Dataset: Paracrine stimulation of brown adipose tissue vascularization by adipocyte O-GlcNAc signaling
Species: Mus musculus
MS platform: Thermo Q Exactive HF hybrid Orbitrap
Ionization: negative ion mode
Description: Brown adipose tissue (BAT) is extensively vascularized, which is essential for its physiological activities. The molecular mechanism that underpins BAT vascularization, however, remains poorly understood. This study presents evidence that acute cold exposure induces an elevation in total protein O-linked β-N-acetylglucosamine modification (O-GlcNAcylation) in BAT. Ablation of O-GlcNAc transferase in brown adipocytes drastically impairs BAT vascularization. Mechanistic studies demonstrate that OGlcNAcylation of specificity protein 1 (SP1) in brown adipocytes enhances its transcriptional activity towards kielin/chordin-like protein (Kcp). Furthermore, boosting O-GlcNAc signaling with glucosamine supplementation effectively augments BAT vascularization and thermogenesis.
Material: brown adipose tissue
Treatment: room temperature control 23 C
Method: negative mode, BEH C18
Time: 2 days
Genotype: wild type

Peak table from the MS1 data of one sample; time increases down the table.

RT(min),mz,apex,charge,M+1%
0.70,311.0495,2.0e5,-,-
0.70,536.9433,1.4e5,-,-
0.70,327.0234,1.2e5,-,-
0.70,542.9512,1.1e5,-,-
0.70,92.0254,9.7e4,-,-
0.70,336.0079,9.5e4,-,-
0.70,395.0107,8.6e4,-,-
0.70,250.0306,7.2e4,-,-
0.70,136.0282,6.8e4,-,-
0.70,525.0693,6.8e4,-,-
0.70,134.0473,5.9e4,-,-
0.70,419.9690,5.5e4,-,-
0.70,364.9978,4.7e4,-,-
0.71,264.0276,3.1e5,-,-
0.71,270.9000,2.2e5,-,-
0.71,238.9315,2.1e5,-,-
0.71,327.9695,2.0e5,-,-
0.71,254.9261,1.7e5,-,-
0.71,118.9308,1.7e5,-,-
0.71,254.9054,1.6e5,-,-
0.71,180.9311,1.6e5,-,-
0.71,351.0347,1.5e5,-,-
0.71,322.8928,1.3e5,-,-
0.71,271.0061,1.2e5,-,-
0.71,338.8876,1.2e5,-,-
0.71,170.9443,1.1e5,-,-
0.71,187.9966,9.2e4,-,-
0.71,218.9926,9.0e4,-,-
0.71,306.9189,8.4e4,-,-
0.71,395.9569,8.0e4,-,-
0.71,152.0233,7.7e4,-,-
0.71,403.9952,7.5e4,-,-
0.71,142.0122,7.3e4,-,-
0.71,268.0201,7.2e4,-,-
0.71,292.9876,7.2e4,-,-
0.71,256.9026,6.9e4,-,-
0.71,308.9614,6.9e4,-,-
0.71,238.0233,6.8e4,-,-
0.71,322.9137,6.7e4,-,-
0.71,240.9286,6.6e4,-,-
0.71,406.8541,6.4e4,-,-
0.71,248.9181,4.8e4,-,-
0.71,353.9971,4.2e4,-,-
0.72,275.9559,1.7e5,-,-
0.72,411.9308,1.5e5,-,-
0.72,359.9172,1.4e5,-,-
0.72,427.9048,1.3e5,-,-
0.72,316.0413,1.1e5,-,-
0.72,354.8615,1.1e5,-,-
0.72,286.8740,1.1e5,-,-
0.72,338.8668,8.8e4,-,-
0.72,270.8792,8.6e4,-,-
0.72,308.9827,7.9e4,-,-
0.72,234.9873,7.6e4,-,-
0.72,240.0100,7.4e4,-,-
0.72,443.8785,6.3e4,-,-
0.72,419.0219,6.3e4,-,-
0.72,479.9178,6.2e4,-,-
0.72,287.0009,6.1e4,-,-
0.72,286.0096,5.4e4,-,-
0.72,390.8804,5.4e4,-,-
0.72,251.9889,5.3e4,-,-
0.72,357.0549,5.2e4,-,-
0.72,337.9870,4.5e4,-,-
0.72,112.6545,4.5e4,-,-
0.72,511.8655,4.1e4,-,-
0.72,558.8037,3.3e4,-,-
0.73,334.0754,1.6e5,-,-
0.73,224.9990,1.4e5,-,-
0.73,254.0255,1.3e5,-,-
0.73,452.9224,1.2e5,-,-
0.73,324.9567,1.1e5,-,-
0.73,293.0486,9.0e4,-,-
0.73,297.0467,8.9e4,-,-
0.73,224.0151,7.8e4,-,-
0.73,604.8712,6.7e4,-,-
0.73,638.8184,5.8e4,-,-
0.73,242.0950,5.7e4,-,-
0.73,579.8540,5.2e4,-,-
0.73,772.7983,5.1e4,-,-
0.73,474.8407,4.7e4,-,-
0.73,406.8748,4.5e4,-,-
0.73,520.9096,4.4e4,-,-
0.73,490.8150,4.0e4,-,-
0.73,302.9746,3.4e4,-,-
0.73,240.9731,3.1e4,-,-
0.73,327.9928,2.9e4,-,-
0.73,438.8229,2.9e4,-,-
0.73,622.8438,2.6e4,-,-
0.74,284.0183,2.5e5,-,-
0.74,168.9521,2.2e5,-,-
0.74,652.7939,2.1e5,-,-
0.74,536.8829,1.8e5,-,-
0.74,170.9478,1.3e5,-,-
0.74,365.0343,1.1e5,-,-
0.74,704.8087,1.1e5,-,-
0.74,332.0151,9.3e4,-,-
0.74,299.9923,8.5e4,-,-
0.74,290.0367,8.2e4,-,-
0.74,367.9797,6.4e4,-,-
